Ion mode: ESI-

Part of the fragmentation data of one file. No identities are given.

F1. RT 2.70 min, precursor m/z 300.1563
strong (>30%): 130.0875 300.1589

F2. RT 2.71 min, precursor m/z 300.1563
strong (>30%): 130.0873 300.1584

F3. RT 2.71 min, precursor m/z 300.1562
strong (>30%): 130.0873

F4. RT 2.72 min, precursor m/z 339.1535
strong (>30%): 158.0823 339.1540

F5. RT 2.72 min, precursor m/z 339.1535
strong (>30%): 158.0823 339.1540

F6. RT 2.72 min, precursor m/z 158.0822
strong (>30%): 158.0822

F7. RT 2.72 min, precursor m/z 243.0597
strong (>30%): 61.9881 130.0874 158.0823 199.1815 243.0602

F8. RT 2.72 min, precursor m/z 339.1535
strong (>30%): 158.0819 339.1537

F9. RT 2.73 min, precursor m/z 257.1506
strong (>30%): 213.1610
medium (5-30%): 257.1514

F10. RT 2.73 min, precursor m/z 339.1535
strong (>30%): 158.0821
medium (5-30%): 339.1539

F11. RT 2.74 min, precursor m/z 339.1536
strong (>30%): 158.0822
medium (5-30%): 159.0854 339.1536
weak (<5%): 226.0697

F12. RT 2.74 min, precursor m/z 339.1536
strong (>30%): 158.0823
medium (5-30%): 114.0925 339.1540

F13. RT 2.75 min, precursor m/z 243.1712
strong (>30%): 243.1712

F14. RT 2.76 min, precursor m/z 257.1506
strong (>30%): 253.1557 257.1506

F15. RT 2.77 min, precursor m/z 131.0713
strong (>30%): 85.0658 131.0713

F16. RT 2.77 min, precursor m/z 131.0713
strong (>30%): 85.0658 131.0712

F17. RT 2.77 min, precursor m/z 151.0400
strong (>30%): 151.0399

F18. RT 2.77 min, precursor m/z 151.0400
strong (>30%): 107.0503
weak (<5%): 151.0402

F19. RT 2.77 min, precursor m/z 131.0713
strong (>30%): 85.0658 131.0714

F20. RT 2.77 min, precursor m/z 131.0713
strong (>30%): 85.0658 131.0716

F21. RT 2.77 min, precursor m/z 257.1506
strong (>30%): 213.1607 257.1508

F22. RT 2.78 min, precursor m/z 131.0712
strong (>30%): 85.0657 131.0714

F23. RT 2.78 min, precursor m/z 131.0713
strong (>30%): 85.0659 131.0714

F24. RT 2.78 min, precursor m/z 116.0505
strong (>30%): 116.0506

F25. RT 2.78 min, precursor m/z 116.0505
strong (>30%): 116.0506
medium (5-30%): 115.9208

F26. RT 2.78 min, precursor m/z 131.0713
strong (>30%): 131.0713
medium (5-30%): 116.0505

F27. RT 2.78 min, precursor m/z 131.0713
strong (>30%): 85.0658 131.0714

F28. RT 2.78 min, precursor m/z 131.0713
strong (>30%): 85.0658 131.0713

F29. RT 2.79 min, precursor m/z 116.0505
strong (>30%): 116.0506
medium (5-30%): 115.9206

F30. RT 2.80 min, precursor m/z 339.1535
strong (>30%): 158.0821 339.1537

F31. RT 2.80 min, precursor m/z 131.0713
strong (>30%): 85.0658 131.0714

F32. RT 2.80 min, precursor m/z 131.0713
strong (>30%): 85.0658 131.0715

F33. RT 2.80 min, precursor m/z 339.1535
strong (>30%): 158.0823 339.1537

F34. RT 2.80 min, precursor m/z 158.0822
strong (>30%): 158.0823
medium (5-30%): 114.0925

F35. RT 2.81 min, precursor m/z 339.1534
strong (>30%): 158.0823 339.1538

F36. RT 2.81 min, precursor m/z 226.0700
strong (>30%): 158.0823
medium (5-30%): 182.0820
weak (<5%): 226.0716

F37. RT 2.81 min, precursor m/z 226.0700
strong (>30%): 158.0822
medium (5-30%): 159.0854
weak (<5%): 226.0700

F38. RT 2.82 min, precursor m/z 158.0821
strong (>30%): 158.0822
medium (5-30%): 114.0924

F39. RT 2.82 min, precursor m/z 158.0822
strong (>30%): 158.0822

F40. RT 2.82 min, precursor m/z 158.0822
strong (>30%): 158.0824
medium (5-30%): 114.0925

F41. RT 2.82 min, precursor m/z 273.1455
strong (>30%): 273.1456

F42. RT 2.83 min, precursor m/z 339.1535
strong (>30%): 158.0822
medium (5-30%): 159.0854 339.1536
weak (<5%): 226.0699

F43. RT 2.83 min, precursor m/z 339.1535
strong (>30%): 158.0823
medium (5-30%): 114.0925 339.1538

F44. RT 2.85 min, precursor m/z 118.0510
strong (>30%): 118.0509
medium (5-30%): 116.0505

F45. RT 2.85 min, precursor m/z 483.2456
strong (>30%): 483.2454

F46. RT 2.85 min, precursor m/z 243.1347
strong (>30%): 241.1193
medium (5-30%): 243.1347

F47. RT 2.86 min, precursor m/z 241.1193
strong (>30%): 241.1196

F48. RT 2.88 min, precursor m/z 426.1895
strong (>30%): 426.1894

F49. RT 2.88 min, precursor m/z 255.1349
strong (>30%): 114.0561 255.1355

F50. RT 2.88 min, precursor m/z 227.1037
strong (>30%): 98.0249
medium (5-30%): 227.1035

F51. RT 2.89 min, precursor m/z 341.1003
strong (>30%): 341.1003
